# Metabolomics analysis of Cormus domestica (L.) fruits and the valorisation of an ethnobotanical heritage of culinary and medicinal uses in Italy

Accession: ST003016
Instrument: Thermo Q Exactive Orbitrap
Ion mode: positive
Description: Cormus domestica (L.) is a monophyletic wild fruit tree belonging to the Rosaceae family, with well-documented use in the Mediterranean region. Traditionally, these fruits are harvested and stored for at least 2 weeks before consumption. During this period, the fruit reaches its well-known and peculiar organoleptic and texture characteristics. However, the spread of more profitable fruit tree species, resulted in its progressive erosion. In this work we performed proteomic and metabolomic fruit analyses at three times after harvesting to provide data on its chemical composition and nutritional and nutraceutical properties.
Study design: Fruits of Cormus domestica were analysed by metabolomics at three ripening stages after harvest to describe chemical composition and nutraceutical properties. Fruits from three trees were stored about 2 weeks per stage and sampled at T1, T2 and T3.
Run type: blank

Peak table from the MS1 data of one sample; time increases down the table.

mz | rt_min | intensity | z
155.1539 | 12.17 | 4.2e5 | -
158.0963 | 12.17 | 4.1e5 | -
338.1665 | 12.17 | 3.9e5 | -
83.0102 | 12.17 | 3.8e5 | -
289.1772 | 12.17 | 3.7e5 | -
501.3756 | 12.17 | 3.4e5 | -
174.9826 | 12.17 | 3.0e5 | -
249.1094 | 12.17 | 2.9e5 | -
257.1358 | 12.17 | 2.9e5 | -
378.8544 | 12.17 | 2.7e5 | -
326.9028 | 12.17 | 2.7e5 | -
372.8814 | 12.17 | 2.7e5 | -
149.0068 | 12.18 | 1.1e6 | -
245.1284 | 12.18 | 3.6e5 | -
218.9196 | 12.18 | 3.3e5 | -
125.1072 | 12.18 | 3.2e5 | -
337.1982 | 12.18 | 2.6e5 | -
287.1325 | 12.18 | 3.8e5 | -
283.2824 | 12.18 | 3.8e5 | -
381.2973 | 12.18 | 3.3e5 | -
262.9923 | 12.18 | 3.1e5 | -
186.0452 | 12.19 | 3.1e5 | -
149.0181 | 12.19 | 8.1e5 | -
116.9900 | 12.19 | 5.5e5 | -
162.0299 | 12.19 | 2.9e5 | -
141.9584 | 12.20 | 9.1e5 | -
133.0395 | 12.20 | 4.5e5 | -
149.0182 | 12.21 | 7.2e5 | -
760.2199 | 12.21 | 4.9e5 | -
296.2194 | 12.21 | 2.6e5 | -
758.2213 | 12.21 | 7.0e5 | -
759.2216 | 12.21 | 5.6e5 | -
389.3966 | 12.21 | 3.0e5 | -
164.9465 | 12.22 | 3.2e5 | -
128.0680 | 12.22 | 2.8e5 | -
120.0559 | 12.22 | 2.7e5 | -
571.4330 | 12.22 | 4.9e5 | -
622.8415 | 12.22 | 3.6e5 | -
73.0133 | 12.22 | 2.8e5 | -
384.2068 | 12.22 | 2.7e5 | -
252.9604 | 12.23 | 3.2e5 | -
281.1358 | 12.23 | 3.2e5 | -
363.9293 | 12.23 | 3.1e5 | -
184.9768 | 12.23 | 2.8e5 | -
900.8067 | 12.23 | 2.8e5 | -
165.0882 | 12.23 | 4.4e5 | -
298.1998 | 12.23 | 3.5e5 | -
413.3014 | 12.23 | 3.1e5 | -
328.8995 | 12.23 | 3.1e5 | -
352.8970 | 12.23 | 3.0e5 | -
108.9259 | 12.23 | 2.9e5 | -
249.1093 | 12.23 | 2.9e5 | -
215.0884 | 12.23 | 2.7e5 | -
174.9823 | 12.23 | 2.5e5 | -
196.0137 | 12.24 | 2.9e5 | -
569.4532 | 12.24 | 8.1e5 | -
517.3704 | 12.24 | 3.0e5 | -
570.4568 | 12.25 | 5.1e5 | -
362.2406 | 12.25 | 2.9e5 | -
314.9308 | 12.25 | 2.9e5 | -
209.0782 | 12.26 | 6.8e5 | -
116.9900 | 12.26 | 6.4e5 | -
135.9997 | 12.26 | 3.2e5 | -
444.8425 | 12.26 | 2.6e5 | -
223.0487 | 12.26 | 2.6e5 | -
326.9029 | 12.26 | 2.5e5 | -
149.0230 | 12.26 | 1.7e6 | -
87.0831 | 12.26 | 4.2e5 | -
193.1309 | 12.26 | 4.1e5 | -
360.3233 | 12.26 | 3.1e5 | -
440.8688 | 12.26 | 2.8e5 | -
167.0676 | 12.27 | 3.3e5 | -
219.0263 | 12.27 | 3.2e5 | -
117.1466 | 12.27 | 2.9e5 | -
262.9923 | 12.27 | 2.9e5 | -
144.1380 | 12.27 | 2.8e5 | -
101.0031 | 12.27 | 2.7e5 | -
282.0476 | 12.27 | 3.1e5 | -
179.1038 | 12.27 | 2.9e5 | -
179.0676 | 12.27 | 2.8e5 | -
85.0759 | 12.27 | 2.4e5 | -
155.0675 | 12.28 | 3.6e5 | -
231.0837 | 12.28 | 3.5e5 | -
141.0908 | 12.28 | 3.2e5 | -
299.1464 | 12.28 | 3.1e5 | -
265.1408 | 12.28 | 2.8e5 | -
262.9158 | 12.28 | 2.7e5 | -
162.0299 | 12.28 | 3.1e5 | -
125.0959 | 12.28 | 3.0e5 | -
149.9717 | 12.29 | 3.4e5 | -
337.2709 | 12.29 | 3.4e5 | -
285.1307 | 12.29 | 2.9e5 | -
243.2872 | 12.29 | 2.9e5 | -
116.9901 | 12.29 | 6.5e5 | -
770.8503 | 12.29 | 5.8e5 | -
269.1721 | 12.29 | 3.6e5 | -
115.0752 | 12.29 | 3.2e5 | -
111.0439 | 12.29 | 2.6e5 | -
225.1456 | 12.30 | 3.5e5 | -
104.0704 | 12.30 | 3.1e5 | -
